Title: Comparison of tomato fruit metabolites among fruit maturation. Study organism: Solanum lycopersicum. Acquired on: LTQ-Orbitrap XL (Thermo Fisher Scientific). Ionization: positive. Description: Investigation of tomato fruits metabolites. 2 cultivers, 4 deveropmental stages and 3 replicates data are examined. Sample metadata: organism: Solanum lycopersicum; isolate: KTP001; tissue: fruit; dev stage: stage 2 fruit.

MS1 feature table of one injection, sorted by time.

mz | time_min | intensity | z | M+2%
190.076 | 25.96 | 3.5e4 | - | -
578.087 | 25.96 | 3.4e4 | - | -
241.071 | 25.98 | 1.5e5 | - | -
115.062 | 25.98 | 1.5e5 | - | -
528.771 | 25.98 | 1.3e5 | 2 | -
289.706 | 25.98 | 6.8e4 | - | -
518.282 | 25.98 | 5.7e4 | 2 | -
544.740 | 25.98 | 5.6e4 | - | -
818.914 | 25.98 | 4.1e4 | - | -
125.096 | 25.98 | 4.1e4 | - | -
420.259 | 25.98 | 3.4e4 | - | -
436.754 | 26.00 | 2.0e5 | 2 | -
740.458 | 26.00 | 1.7e5 | 1 | -
370.733 | 26.00 | 1.4e5 | 2 | -
327.075 | 26.00 | 1.0e5 | - | -
578.185 | 26.00 | 8.4e4 | - | -
539.301 | 26.00 | 7.6e4 | 2 | -
199.323 | 26.00 | 7.3e4 | - | -
289.092 | 26.00 | 6.2e4 | - | -
190.069 | 26.00 | 5.8e4 | - | -
190.053 | 26.00 | 5.5e4 | - | -
190.074 | 26.00 | 5.2e4 | - | -
190.064 | 26.00 | 5.0e4 | - | -
190.050 | 26.00 | 4.9e4 | - | -
190.046 | 26.00 | 4.9e4 | - | -
190.079 | 26.00 | 4.9e4 | - | -
190.066 | 26.00 | 4.9e4 | - | -
190.060 | 26.00 | 4.8e4 | - | -
190.042 | 26.00 | 4.7e4 | - | -
190.035 | 26.00 | 4.5e4 | - | -
190.028 | 26.00 | 4.4e4 | - | -
190.032 | 26.00 | 4.3e4 | - | -
710.447 | 26.00 | 4.0e4 | - | -
223.060 | 26.00 | 4.0e4 | - | -
190.082 | 26.00 | 3.9e4 | - | -
190.087 | 26.00 | 3.5e4 | - | -
195.138 | 26.00 | 3.2e4 | - | -
259.081 | 26.03 | 1.8e5 | - | -
872.500 | 26.03 | 1.6e5 | 1 | 17
115.039 | 26.03 | 1.1e5 | - | -
619.208 | 26.03 | 7.4e4 | - | -
452.261 | 26.03 | 6.5e4 | - | -
451.759 | 26.03 | 6.5e4 | - | -
578.003 | 26.03 | 5.4e4 | - | -
190.055 | 26.03 | 4.8e4 | - | -
1118.723 | 26.03 | 4.7e4 | - | -
190.072 | 26.03 | 4.2e4 | - | -
555.761 | 26.03 | 3.9e4 | - | -
190.085 | 26.03 | 3.7e4 | - | -
127.039 | 26.05 | 2.2e5 | - | -
810.917 | 26.05 | 2.1e5 | 1 | -
517.780 | 26.05 | 1.2e5 | - | -
487.166 | 26.05 | 1.2e5 | 1 | -
1068.071 | 26.05 | 1.1e5 | - | -
327.082 | 26.05 | 8.4e4 | - | -
355.727 | 26.05 | 7.9e4 | - | -
578.427 | 26.05 | 6.1e4 | - | -
577.939 | 26.05 | 4.6e4 | 3 | -
307.991 | 26.05 | 4.1e4 | - | -
577.966 | 26.05 | 4.0e4 | 2 | -
289.165 | 26.05 | 3.9e4 | - | -
198.512 | 26.05 | 3.4e4 | - | -
287.149 | 26.05 | 3.3e4 | - | -
322.186 | 26.05 | 3.2e4 | - | -
122.288 | 26.07 | 1.5e5 | - | -
561.256 | 26.07 | 1.3e5 | 2 | -
545.256 | 26.07 | 7.5e4 | 2 | -
199.326 | 26.07 | 7.4e4 | - | -
122.399 | 26.07 | 6.9e4 | - | -
118.618 | 26.07 | 5.3e4 | - | -
575.254 | 26.07 | 5.1e4 | - | -
577.841 | 26.07 | 5.1e4 | 3 | -
190.057 | 26.07 | 4.4e4 | - | -
199.335 | 26.07 | 3.8e4 | - | -
904.505 | 26.10 | 1.4e5 | 1 | -
560.237 | 26.10 | 1.4e5 | 2 | -
1082.574 | 26.10 | 8.3e4 | 1 | -
271.081 | 26.10 | 5.2e4 | - | -
271.154 | 26.10 | 5.0e4 | - | -
578.328 | 26.10 | 4.7e4 | - | -
578.118 | 26.10 | 4.3e4 | - | -
541.791 | 26.10 | 4.3e4 | - | -
199.337 | 26.10 | 4.0e4 | - | -
569.242 | 26.10 | 3.9e4 | - | -
464.230 | 26.10 | 3.6e4 | - | -
301.165 | 26.10 | 3.6e4 | - | -
1105.540 | 26.10 | 3.6e4 | - | -
266.388 | 26.10 | 3.2e4 | - | -
312.998 | 26.10 | 3.2e4 | - | -
327.094 | 26.13 | 7.0e4 | - | -
636.411 | 26.13 | 6.5e4 | 1 | -
1101.696 | 26.13 | 6.2e4 | 1 | -
578.137 | 26.13 | 5.4e4 | - | -
900.495 | 26.13 | 5.4e4 | 1 | -
578.055 | 26.13 | 5.3e4 | - | -
578.024 | 26.13 | 5.0e4 | - | -
578.070 | 26.13 | 4.8e4 | - | -
257.138 | 26.13 | 4.6e4 | - | -
472.246 | 26.13 | 4.0e4 | - | -
336.202 | 26.13 | 4.0e4 | - | -
